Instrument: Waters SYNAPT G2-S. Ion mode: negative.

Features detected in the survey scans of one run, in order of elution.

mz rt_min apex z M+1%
128.036 2.35 3.8e2 - -
245.115 2.37 6.9e2 - -
505.012 2.37 4.0e2 - -
563.945 2.37 3.9e2 - -
267.096 2.39 1.2e3 - -
425.992 2.39 4.7e2 - -
430.003 2.43 1.5e3 - -
707.969 2.43 6.2e2 - -
810.146 2.45 4.2e2 - -
362.017 2.48 1.8e3 1 21
759.055 2.48 7.3e2 - -
208.066 2.48 3.8e2 - -
565.977 2.50 8.2e2 - -
437.024 2.50 5.8e2 - -
827.041 2.50 5.3e2 1 44
624.084 2.50 5.0e2 - -
691.067 2.52 1.2e3 - -
258.039 2.52 4.8e2 - -
284.001 2.52 4.6e2 - -
633.035 2.52 3.9e2 - -
743.161 2.52 3.8e2 - -
296.099 2.53 1.0e3 - -
753.039 2.53 5.1e2 - -
300.046 2.55 2.1e3 1 19
284.029 2.55 6.4e2 - -
804.124 2.55 5.3e2 - -
545.065 2.55 4.6e2 - -
685.049 2.57 5.6e2 - -
565.049 2.57 4.5e2 - -
366.131 2.57 3.7e2 - -
344.146 2.57 3.6e2 - -
742.153 2.60 2.6e3 1 29
912.309 2.60 2.1e3 1 61
623.081 2.60 2.1e3 - -
548.145 2.60 1.6e3 1 30
72.009 2.60 1.4e3 - -
855.206 2.60 9.3e2 1 31
359.984 2.60 8.7e2 - -
263.996 2.60 7.4e2 - -
929.212 2.60 7.0e2 1 63
